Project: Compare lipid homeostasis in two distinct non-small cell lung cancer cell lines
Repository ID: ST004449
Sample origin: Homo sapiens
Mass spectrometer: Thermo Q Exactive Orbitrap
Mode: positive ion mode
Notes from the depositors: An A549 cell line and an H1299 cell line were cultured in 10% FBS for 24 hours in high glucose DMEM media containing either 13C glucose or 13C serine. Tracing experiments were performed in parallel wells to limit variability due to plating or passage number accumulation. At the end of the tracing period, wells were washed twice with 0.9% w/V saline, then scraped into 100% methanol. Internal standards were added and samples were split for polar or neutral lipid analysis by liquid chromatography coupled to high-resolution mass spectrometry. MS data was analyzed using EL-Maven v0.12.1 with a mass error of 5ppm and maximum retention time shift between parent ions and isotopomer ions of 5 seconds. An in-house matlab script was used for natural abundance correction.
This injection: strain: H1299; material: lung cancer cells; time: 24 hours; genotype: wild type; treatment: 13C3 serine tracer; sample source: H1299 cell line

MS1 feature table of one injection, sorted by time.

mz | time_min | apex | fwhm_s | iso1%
532.3514 | 6.76 | 2.6e5 | 6 | 27
449.2543 | 6.76 | 1.9e5 | 5 | 20
482.3243 | 6.76 | 1.8e5 | 7 | -
488.3254 | 6.77 | 5.0e5 | 5 | 21
364.3420 | 6.77 | 4.8e5 | 5 | 19
408.3683 | 6.77 | 4.0e5 | 5 | 22
452.3945 | 6.77 | 4.0e5 | 6 | 24
581.3087 | 6.77 | 3.9e5 | 6 | 29
347.3155 | 6.77 | 3.7e5 | 6 | 21
369.1251 | 6.77 | 3.5e5 | 5 | 22
391.3417 | 6.77 | 1.8e5 | 6 | 29
318.3003 | 6.78 | 2.2e5 | 6 | 27
621.3010 | 6.78 | 1.8e5 | 6 | 28
345.1849 | 6.79 | 3.6e5 | 6 | 27
473.3237 | 6.80 | 3.2e5 | 6 | 28
614.3325 | 6.80 | 3.1e5 | 5 | 26
416.3523 | 6.80 | 3.0e5 | 8 | -
574.3400 | 6.80 | 2.5e5 | 5 | 29
332.3219 | 6.81 | 1.1e6 | 5 | 19
546.4002 | 6.81 | 6.1e5 | 7 | 30
570.3403 | 6.81 | 2.2e5 | 6 | 31
433.3312 | 6.82 | 1.6e6 | 410 | 29
688.5207 | 6.82 | 8.3e5 | 5 | 32
527.3084 | 6.82 | 4.1e5 | 6 | 23
524.2984 | 6.82 | 2.8e5 | 5 | 53
316.2304 | 6.83 | 2.3e5 | 7 | 17
747.3677 | 6.83 | 1.8e5 | 7 | -
517.3298 | 6.83 | 1.2e6 | 6 | 24
445.3085 | 6.83 | 1.2e6 | 5 | 19
329.1595 | 6.83 | 1.1e6 | 6 | 16
385.1783 | 6.83 | 1.1e6 | 10 | 21
652.4186 | 6.83 | 7.2e5 | 5 | 38
425.2144 | 6.83 | 3.8e5 | 5 | 22
725.3859 | 6.83 | 3.2e5 | 7 | 48
539.3117 | 6.83 | 2.9e5 | 6 | 28
361.2221 | 6.84 | 6.1e5 | 6 | 18
452.2771 | 6.84 | 3.1e5 | 6 | 31
273.0969 | 6.84 | 2.0e5 | 5 | -
329.2110 | 6.85 | 9.9e5 | 5 | 22
390.2672 | 6.85 | 1.9e5 | 5 | 22
361.2371 | 6.86 | 2.6e5 | 13 | 29
297.1637 | 6.87 | 1.3e6 | 6 | 24
390.2355 | 6.87 | 2.1e5 | 9 | 36
265.1435 | 6.87 | 2.0e5 | 9 | 18
337.1561 | 6.87 | 1.8e5 | 5 | 23
644.4946 | 6.88 | 1.2e6 | 5 | 31
313.1586 | 6.88 | 2.9e5 | 5 | 27
310.2376 | 6.88 | 2.0e5 | 5 | 17
502.3738 | 6.89 | 3.7e5 | 7 | 26
520.3399 | 6.91 | 1.5e6 | 6 | 29
542.3219 | 6.91 | 1.8e5 | 6 | 28
566.3218 | 6.93 | 3.2e5 | 6 | 27
436.2516 | 6.93 | 2.5e5 | 10 | 28
568.3398 | 6.94 | 7.0e5 | 6 | 36
600.4682 | 6.95 | 1.6e6 | 5 | 30
486.3496 | 6.95 | 6.6e5 | 5 | -
526.3162 | 6.95 | 5.1e5 | 5 | 20
486.3246 | 6.95 | 2.0e5 | 5 | -
504.3344 | 6.95 | 1.8e5 | 5 | 28
482.3244 | 6.96 | 6.6e5 | 6 | 26
458.3475 | 6.96 | 2.7e5 | 7 | 28
525.3114 | 6.96 | 2.5e5 | 6 | -
301.2161 | 6.97 | 3.6e5 | 6 | 24
305.2686 | 6.97 | 3.8e5 | 6 | 20
688.4161 | 6.98 | 8.9e5 | 6 | 36
636.3144 | 6.98 | 3.9e5 | 6 | 30
573.3338 | 6.98 | 2.5e5 | 5 | -
556.3296 | 6.99 | 2.7e5 | 5 | 34
499.3190 | 7.01 | 3.2e5 | 6 | 24
508.3399 | 7.01 | 3.1e5 | 6 | -
556.4420 | 7.02 | 1.8e6 | 5 | 29
516.3236 | 7.02 | 3.9e5 | 6 | -
329.3155 | 7.03 | 9.4e5 | 8 | 22
526.2927 | 7.03 | 8.0e5 | 5 | 34
561.2935 | 7.03 | 4.1e5 | 7 | 23
524.2748 | 7.03 | 3.9e5 | 5 | 35
281.2476 | 7.03 | 2.5e5 | 7 | 22
311.1793 | 7.04 | 1.5e6 | 6 | 25
467.2905 | 7.04 | 1.4e6 | 6 | 19
306.3274 | 7.04 | 6.5e5 | 6 | -
427.2979 | 7.04 | 2.0e5 | 6 | 30
288.3168 | 7.04 | 4.9e5 | 6 | -
444.3024 | 7.04 | 2.7e5 | 5 | -
489.2724 | 7.04 | 2.2e5 | 6 | -
282.2791 | 7.05 | 1.6e6 | 7 | 23
299.2005 | 7.06 | 1.2e6 | 6 | 25
322.2715 | 7.06 | 2.4e5 | 6 | 29
311.2942 | 7.09 | 3.6e5 | 6 | 17
261.2424 | 7.09 | 3.3e5 | 5 | 15
542.3219 | 7.10 | 8.5e5 | 6 | 26
382.2621 | 7.10 | 7.7e5 | 5 | 18
327.2714 | 7.10 | 2.4e5 | 121 | -
387.2175 | 7.10 | 2.1e5 | 5 | 20
568.3399 | 7.11 | 1.8e6 | 6 | 31
566.3218 | 7.11 | 6.2e5 | 5 | 32
590.3218 | 7.11 | 3.2e5 | 5 | 33
272.2583 | 7.12 | 2.0e5 | 5 | 17
485.3177 | 7.14 | 1.8e5 | 5 | -
548.2983 | 7.15 | 7.7e5 | 6 | 30
542.2907 | 7.15 | 1.9e5 | 5 | 27
327.2893 | 7.15 | 1.9e5 | 6 | 21
370.2953 | 7.16 | 1.7e5 | 7 | -
405.3148 | 7.17 | 4.3e5 | 6 | 41
372.1000 | 7.18 | 2.2e5 | 8 | -
402.3577 | 7.19 | 9.8e5 | 7 | 21
548.2749 | 7.19 | 4.7e5 | 5 | 30
445.1199 | 7.19 | 3.4e5 | 6 | 24
570.3555 | 7.19 | 3.3e5 | 5 | 36
510.4364 | 7.19 | 1.8e5 | 6 | 26
378.3576 | 7.19 | 1.8e5 | 5 | -
524.2749 | 7.20 | 9.5e5 | 6 | 28
400.3421 | 7.20 | 9.3e5 | 5 | 21
463.1306 | 7.20 | 4.3e5 | 5 | 29
466.4102 | 7.20 | 1.9e5 | 5 | 33
422.3838 | 7.20 | 1.7e5 | 5 | 23
311.1792 | 7.21 | 1.4e6 | 8 | 25
508.3397 | 7.21 | 4.7e5 | 6 | 27
724.4398 | 7.21 | 2.0e5 | 25 | -
546.2567 | 7.21 | 2.0e5 | 5 | 21
534.2956 | 7.22 | 1.9e5 | 6 | 25
616.3457 | 7.23 | 3.1e5 | 5 | 33
341.3048 | 7.23 | 1.9e5 | 6 | 22
333.2786 | 7.23 | 1.8e5 | 5 | 21
308.3431 | 7.24 | 6.7e5 | 7 | -
291.3386 | 7.24 | 3.9e5 | 7 | 18
331.3311 | 7.25 | 1.2e6 | 7 | 8
424.3631 | 7.27 | 1.6e6 | 6 | 22
315.1742 | 7.27 | 7.2e5 | 5 | 25
348.2743 | 7.27 | 6.4e5 | 6 | 18
405.2635 | 7.27 | 5.2e5 | 5 | 22
422.2899 | 7.27 | 2.1e5 | 5 | 27
407.2787 | 7.27 | 1.7e5 | 6 | 25
330.2460 | 7.28 | 1.5e6 | 8 | 26
407.3365 | 7.28 | 2.4e5 | 6 | 28
284.3311 | 7.29 | 6.1e5 | 17 | -
402.3214 | 7.29 | 5.2e5 | 6 | 22
546.3556 | 7.29 | 5.2e5 | 6 | 35
302.3053 | 7.29 | 2.5e5 | 8 | -
528.3086 | 7.29 | 2.3e5 | 6 | 34
385.2948 | 7.29 | 2.1e5 | 5 | 21
702.5362 | 7.29 | 1.8e5 | 6 | 43
624.3873 | 7.29 | 1.8e5 | 5 | 38
454.2928 | 7.31 | 2.1e5 | 5 | 27
329.1938 | 7.32 | 3.1e5 | 76 | 15
452.3218 | 7.33 | 2.5e5 | 419 | -
439.3414 | 7.34 | 1.9e5 | 7 | 39
642.3426 | 7.34 | 1.9e5 | 8 | 42
580.3611 | 7.35 | 7.2e5 | 6 | 27
399.3581 | 7.36 | 1.7e6 | 6 | 25
421.3400 | 7.36 | 3.1e5 | 6 | 22
658.5102 | 7.36 | 2.8e5 | 6 | 32
323.1754 | 7.37 | 1.4e6 | 6 | 22
638.4031 | 7.37 | 3.8e5 | 6 | 33
694.4657 | 7.37 | 2.0e5 | 8 | 39
364.3138 | 7.37 | 1.9e5 | 5 | -
594.3767 | 7.38 | 7.0e5 | 7 | 28
380.3369 | 7.38 | 8.4e5 | 6 | 18
570.3555 | 7.38 | 8.2e5 | 6 | 29
363.3104 | 7.39 | 7.8e5 | 5 | -
285.2423 | 7.39 | 2.2e5 | 5 | 17
258.2792 | 7.41 | 7.6e5 | 9 | 20
491.2927 | 7.41 | 3.6e5 | 5 | 31
327.1742 | 7.41 | 2.1e5 | 7 | 21
272.2583 | 7.41 | 2.0e5 | 6 | 19
576.2801 | 7.44 | 6.6e5 | 7 | 30
601.3351 | 7.44 | 5.0e5 | 5 | 33
411.2868 | 7.44 | 4.5e5 | 5 | 42
341.3048 | 7.44 | 2.1e5 | 6 | -
583.3241 | 7.45 | 1.7e6 | 5 | 30
614.4837 | 7.45 | 4.2e5 | 6 | 33
385.3422 | 7.45 | 2.4e5 | 6 | 25
298.0857 | 7.45 | 2.2e5 | 12 | -
534.2956 | 7.45 | 1.7e6 | 5 | 24
623.3166 | 7.45 | 6.4e5 | 5 | 27
372.1592 | 7.45 | 5.5e5 | 6 | 26
390.1698 | 7.45 | 4.6e5 | 6 | 27
600.3247 | 7.45 | 2.7e5 | 6 | -
478.3291 | 7.45 | 2.5e5 | 4 | -
638.2709 | 7.45 | 2.0e5 | 6 | 25
376.3120 | 7.45 | 1.8e5 | 5 | 42
603.2993 | 7.46 | 3.6e5 | 7 | 26
546.3554 | 7.48 | 1.1e6 | 6 | 32
426.3575 | 7.48 | 3.4e5 | 6 | 33
568.3377 | 7.48 | 2.2e5 | 6 | 30
560.3113 | 7.48 | 1.8e5 | 5 | -
529.3239 | 7.49 | 7.9e5 | 6 | 26
526.3139 | 7.49 | 5.7e5 | 6 | 53
336.3108 | 7.50 | 4.7e5 | 5 | 19
417.3363 | 7.50 | 3.0e5 | 7 | 29
551.3061 | 7.50 | 1.9e5 | 6 | 34
319.2842 | 7.51 | 1.1e6 | 6 | 17
392.2827 | 7.51 | 2.9e5 | 5 | 25
356.2617 | 7.52 | 3.0e5 | 9 | 25
570.4577 | 7.52 | 4.7e5 | 6 | 30
622.4080 | 7.52 | 2.6e5 | 10 | 35
454.2928 | 7.54 | 1.2e6 | 6 | 29
456.2994 | 7.54 | 3.8e5 | 5 | 21
289.2013 | 7.54 | 3.6e5 | 127 | -
476.2748 | 7.54 | 2.6e5 | 6 | 26
404.3159 | 7.54 | 2.2e5 | 5 | 22
